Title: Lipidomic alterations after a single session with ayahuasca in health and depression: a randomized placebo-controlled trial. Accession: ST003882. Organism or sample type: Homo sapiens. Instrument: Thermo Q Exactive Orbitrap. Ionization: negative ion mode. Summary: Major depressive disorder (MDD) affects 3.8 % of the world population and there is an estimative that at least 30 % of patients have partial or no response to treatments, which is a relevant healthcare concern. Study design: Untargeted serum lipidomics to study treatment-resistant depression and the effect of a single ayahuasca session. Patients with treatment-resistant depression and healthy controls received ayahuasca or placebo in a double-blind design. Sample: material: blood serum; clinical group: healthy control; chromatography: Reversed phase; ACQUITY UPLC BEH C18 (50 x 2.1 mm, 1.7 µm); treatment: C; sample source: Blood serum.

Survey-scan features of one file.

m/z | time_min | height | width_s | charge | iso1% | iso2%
271.9250 | 0.12 | 8.3e4 | 7 | - | - | -
455.9113 | 0.12 | 7.4e4 | 15 | - | - | -
194.9277 | 0.13 | 9.8e4 | 6 | - | - | -
241.0720 | 0.13 | 7.7e4 | 14 | - | - | -
313.1298 | 0.13 | 7.5e4 | 6 | - | - | -
268.9462 | 0.13 | 7.4e4 | 6 | - | - | -
426.8796 | 0.14 | 4.5e5 | 6 | 1 | 19 | 18
234.9138 | 0.14 | 1.2e5 | 10 | - | - | -
311.2954 | 0.14 | 1.1e5 | 17 | - | - | -
339.3265 | 0.14 | 9.8e4 | 7 | - | - | -
504.8571 | 0.14 | 9.2e4 | 16 | - | - | -
252.9148 | 0.15 | 4.7e5 | 7 | - | - | -
340.9304 | 0.15 | 2.6e5 | 5 | - | - | -
216.9093 | 0.15 | 1.9e5 | 9 | - | - | -
189.0405 | 0.15 | 1.8e5 | 17 | - | - | -
418.9078 | 0.15 | 1.7e5 | 4 | - | - | -
252.9244 | 0.15 | 1.5e5 | 15 | - | - | -
262.9533 | 0.15 | 1.1e5 | 8 | - | - | -
341.1960 | 0.15 | 1.0e5 | 11 | - | - | -
172.9651 | 0.17 | 9.2e4 | 4 | - | - | -
402.9952 | 0.18 | 1.1e5 | 9 | - | - | -
127.8973 | 0.18 | 1.0e5 | 34 | - | - | -
233.1027 | 0.18 | 8.6e4 | 5 | - | - | -
345.1553 | 0.18 | 8.2e4 | 9 | - | - | -
125.8999 | 0.19 | 2.1e5 | 7 | - | - | -
191.0197 | 0.19 | 1.4e5 | 10 | - | - | -
212.8349 | 0.19 | 1.4e5 | 15 | - | - | -
357.1920 | 0.19 | 7.4e4 | 5 | - | - | -
235.0457 | 0.19 | 7.4e4 | 9 | - | - | -
412.8406 | 0.20 | 1.2e5 | 11 | - | - | -
334.8634 | 0.20 | 1.0e5 | 14 | - | - | -
150.9888 | 0.20 | 9.9e4 | 25 | - | - | -
113.0244 | 0.20 | 8.7e4 | 12 | - | - | -
243.0874 | 0.20 | 8.3e4 | 12 | - | - | -
154.9187 | 0.20 | 7.6e4 | 7 | - | - | -
214.8327 | 0.21 | 1.5e5 | 17 | - | - | -
225.7959 | 0.21 | 1.1e5 | 5 | - | - | -
431.2281 | 0.21 | 9.4e4 | 24 | - | - | -
213.0769 | 0.21 | 8.7e4 | 9 | - | - | -
467.2866 | 0.21 | 8.0e4 | 32 | - | - | -
114.9363 | 0.23 | 1.6e5 | 10 | - | - | -
172.9650 | 0.23 | 9.7e4 | 5 | - | - | -
275.0777 | 0.23 | 8.1e4 | 8 | - | - | -
271.2281 | 0.23 | 8.0e4 | 25 | - | - | -
287.1138 | 0.23 | 8.0e4 | 15 | - | - | -
390.2945 | 0.23 | 7.8e4 | 9 | - | - | -
116.9345 | 0.24 | 8.7e4 | 11 | - | - | -
333.1555 | 0.24 | 8.4e4 | 10 | - | - | -
255.1239 | 0.25 | 8.8e4 | 17 | - | - | -
165.0407 | 0.25 | 7.5e4 | 34 | - | - | -
125.9001 | 0.26 | 2.0e5 | 9 | - | - | -
123.0564 | 0.26 | 7.5e4 | 7 | - | - | -
286.8987 | 0.27 | 1.1e5 | 9 | - | - | -
413.8233 | 0.27 | 9.3e4 | 23 | - | - | -
358.9517 | 0.29 | 2.7e5 | 23 | - | - | -
208.9242 | 0.29 | 1.6e5 | 7 | - | - | -
388.8794 | 0.29 | 8.2e4 | 17 | - | - | -
568.8286 | 0.31 | 1.2e5 | 18 | - | - | -
450.8435 | 0.31 | 1.2e5 | 25 | - | - | -
272.8953 | 0.31 | 9.6e4 | 13 | - | - | -
415.8705 | 0.31 | 8.3e4 | 18 | - | - | -
283.1553 | 0.31 | 8.0e4 | 6 | - | - | -
111.0200 | 0.31 | 7.4e4 | 7 | - | - | -
490.8513 | 0.32 | 2.8e5 | 16 | - | - | -
502.8335 | 0.32 | 2.0e5 | 18 | - | - | -
521.8433 | 0.32 | 1.6e5 | 14 | - | - | -
316.8860 | 0.32 | 8.8e4 | 12 | - | - | -
217.0717 | 0.32 | 8.4e4 | 20 | - | - | -
159.1026 | 0.32 | 7.1e4 | 10 | - | - | -
445.8628 | 0.34 | 2.2e5 | 17 | - | - | -
492.8484 | 0.34 | 1.5e5 | 13 | - | - | -
598.8210 | 0.34 | 1.4e5 | 20 | - | - | -
552.7661 | 0.34 | 1.2e5 | 22 | - | - | -
484.9136 | 0.34 | 9.4e4 | 17 | - | - | -
504.8307 | 0.34 | 9.4e4 | 15 | - | - | -
379.0549 | 0.34 | 9.0e4 | 24 | - | - | -
225.1133 | 0.34 | 7.6e4 | 7 | - | - | -
225.7959 | 0.34 | 7.5e4 | 4 | - | - | -
236.9531 | 0.35 | 2.8e5 | 22 | - | - | -
183.0047 | 0.35 | 7.7e4 | 4 | - | - | -
354.9458 | 0.35 | 7.7e4 | 7 | - | - | -
520.8438 | 0.36 | 4.8e5 | 20 | - | - | -
522.8408 | 0.36 | 2.8e5 | 20 | - | - | -
510.8098 | 0.36 | 2.4e5 | 23 | - | - | -
600.8184 | 0.36 | 9.5e4 | 21 | - | - | -
427.8526 | 0.36 | 7.9e4 | 14 | - | - | -
215.1651 | 0.36 | 7.4e4 | 18 | - | - | -
414.8708 | 0.37 | 4.1e5 | 20 | - | - | -
285.0652 | 0.37 | 8.8e4 | 4 | - | - | -
406.9361 | 0.38 | 2.6e5 | 21 | - | - | -
237.9503 | 0.38 | 2.2e5 | 15 | - | - | -
394.8633 | 0.38 | 1.3e5 | 10 | - | - | -
149.0607 | 0.40 | 8.2e4 | 25 | - | - | -
147.9465 | 0.40 | 8.0e4 | 18 | - | - | -
347.8782 | 0.41 | 3.9e5 | 22 | - | - | -
218.9634 | 0.41 | 1.1e5 | 21 | - | - | -
172.9503 | 0.42 | 9.8e4 | 4 | - | - | -
431.9914 | 0.42 | 7.4e4 | 16 | - | - | -
125.9000 | 0.43 | 1.9e5 | 4 | - | - | -
350.8725 | 0.43 | 9.2e4 | 18 | - | - | -
353.8565 | 0.43 | 8.7e4 | 11 | - | - | -
142.0120 | 0.43 | 8.5e4 | 31 | - | - | -
628.7464 | 0.45 | 3.0e5 | 22 | - | - | -
349.8751 | 0.45 | 1.7e5 | 19 | - | - | -
360.9485 | 0.45 | 1.3e5 | 26 | - | - | -
275.9712 | 0.45 | 1.2e5 | 23 | - | - | -
630.7438 | 0.45 | 1.2e5 | 18 | - | - | -
230.9347 | 0.45 | 1.2e5 | 16 | - | - | -
689.7122 | 0.45 | 1.0e5 | 15 | 1 | 66 | -
310.9566 | 0.45 | 9.3e4 | 18 | - | - | -
491.8513 | 0.45 | 8.8e4 | 15 | - | - | -
298.9660 | 0.45 | 8.7e4 | 24 | - | - | -
472.8423 | 0.45 | 8.5e4 | 14 | - | - | -
364.9852 | 0.45 | 8.4e4 | 9 | - | - | -
331.9557 | 0.45 | 8.1e4 | 5 | - | - | -
470.8850 | 0.46 | 2.4e5 | 12 | - | - | -
375.8939 | 0.46 | 1.9e5 | 22 | - | - | -
376.9440 | 0.46 | 1.7e5 | 17 | - | - | -
688.7129 | 0.46 | 1.3e5 | 24 | - | - | -
172.9500 | 0.46 | 1.2e5 | 34 | - | - | -
574.8031 | 0.46 | 8.4e4 | 16 | - | - | -
225.7960 | 0.46 | 7.6e4 | 18 | - | - | -
472.8823 | 0.46 | 7.6e4 | 12 | - | - | -
402.9954 | 0.46 | 7.5e4 | 20 | - | - | -
143.0349 | 0.46 | 7.1e4 | 11 | - | - | -
296.9199 | 0.47 | 9.4e4 | 17 | - | - | -
259.0823 | 0.47 | 8.9e4 | 12 | - | - | -
345.1553 | 0.47 | 7.4e4 | 23 | - | - | -
436.8579 | 0.48 | 1.3e5 | 4 | - | - | -
471.8824 | 0.48 | 1.3e5 | 14 | - | - | -
327.2539 | 0.48 | 7.3e4 | 7 | - | - | -
610.7895 | 0.49 | 1.2e5 | 20 | - | - | -
378.9408 | 0.49 | 9.9e4 | 15 | - | - | -
766.6902 | 0.49 | 9.5e4 | 22 | 1 | 72 | -
625.8397 | 0.49 | 8.9e4 | 9 | - | - | -
353.9489 | 0.49 | 8.3e4 | 17 | - | - | -
385.9706 | 0.51 | 1.8e5 | 18 | - | - | -
125.9000 | 0.51 | 1.7e5 | 9 | - | - | -
529.8521 | 0.51 | 9.9e4 | 14 | - | - | -
175.9542 | 0.51 | 8.2e4 | 17 | - | - | -
188.8975 | 0.52 | 2.2e5 | 17 | - | - | -
572.8054 | 0.52 | 2.0e5 | 29 | 1 | 43 | -
405.2859 | 0.52 | 7.7e4 | 26 | - | - | -
452.8730 | 0.53 | 1.1e5 | 26 | - | - | -
547.8629 | 0.54 | 2.5e5 | 13 | 1 | 33 | -
451.8751 | 0.54 | 2.2e5 | 13 | - | - | -
433.9551 | 0.54 | 2.1e5 | 13 | 1 | 27 | -
255.1240 | 0.54 | 7.1e4 | 7 | - | - | -
190.8946 | 0.55 | 1.5e5 | 15 | - | - | -
356.9768 | 0.55 | 1.4e5 | 18 | - | - | -
141.0111 | 0.57 | 1.1e5 | 11 | - | - | -
155.1077 | 0.57 | 7.6e4 | 30 | - | - | -
307.9931 | 0.58 | 3.3e5 | 18 | - | - | -
546.2590 | 0.58 | 1.7e5 | 13 | - | - | -
458.0101 | 0.58 | 1.1e5 | 16 | - | - | -
401.2180 | 0.58 | 7.4e4 | 17 | - | - | -
278.0006 | 0.59 | 4.1e5 | 18 | - | - | -
489.2479 | 0.59 | 8.5e4 | 12 | - | - | -
339.2903 | 0.59 | 7.7e4 | 10 | - | - | -
512.8384 | 0.60 | 1.7e5 | 31 | - | - | -
452.0724 | 0.62 | 1.2e5 | 10 | - | - | -
357.9747 | 0.62 | 8.5e4 | 16 | - | - | -
125.8998 | 0.63 | 1.6e5 | 7 | - | - | -
381.0325 | 0.63 | 1.5e5 | 17 | - | - | -
494.8282 | 0.63 | 1.3e5 | 17 | - | - | -
256.9580 | 0.63 | 8.5e4 | 12 | - | - | -
209.9690 | 0.64 | 3.7e5 | 12 | - | - | -
130.9922 | 0.64 | 2.2e5 | 12 | - | - | -
382.0297 | 0.64 | 8.6e4 | 15 | - | - | -
159.1026 | 0.64 | 7.9e4 | 20 | - | - | -
467.3131 | 0.65 | 1.0e5 | 12 | - | - | -
172.9502 | 0.65 | 1.0e5 | 7 | - | - | -
534.8202 | 0.65 | 8.8e4 | 16 | - | - | -
194.9399 | 0.65 | 7.5e4 | 10 | - | - | -
238.0775 | 0.67 | 4.5e5 | 5 | 2 | 20 | -
246.0750 | 0.68 | 1.6e5 | 4 | - | - | -
470.6681 | 0.68 | 1.3e5 | 4 | - | - | -
143.9914 | 0.68 | 9.7e4 | 7 | - | - | -
654.8081 | 0.68 | 9.0e4 | 21 | - | - | -
225.0598 | 0.68 | 8.5e4 | 6 | - | - | -
376.8913 | 0.69 | 1.0e5 | 23 | - | - | -
381.0091 | 0.69 | 1.0e5 | 8 | - | - | -
314.8733 | 0.69 | 9.7e4 | 21 | - | - | -
302.0103 | 0.69 | 9.1e4 | 5 | - | - | -
314.9821 | 0.69 | 7.7e4 | 10 | - | - | -
118.0411 | 0.69 | 7.4e4 | 23 | - | - | -
396.9307 | 0.70 | 3.2e5 | 7 | - | - | -
414.8868 | 0.70 | 2.6e5 | 10 | - | - | -
474.8538 | 0.70 | 1.7e5 | 10 | 1 | 30 | -
125.9002 | 0.70 | 1.5e5 | 13 | - | - | -
255.9605 | 0.70 | 1.4e5 | 7 | - | - | -
276.9430 | 0.70 | 1.3e5 | 7 | - | - | -
115.9207 | 0.70 | 1.2e5 | 9 | - | - | -
299.0061 | 0.71 | 4.0e5 | 12 | - | - | -
305.0239 | 0.71 | 3.8e5 | 4 | - | - | -
336.9642 | 0.71 | 2.2e5 | 10 | - | - | -
336.9095 | 0.71 | 1.7e5 | 7 | - | - | -
387.0260 | 0.71 | 1.4e5 | 4 | - | - | -
418.9129 | 0.71 | 9.6e4 | 7 | - | - | -
224.0233 | 0.71 | 8.5e4 | 5 | - | - | -
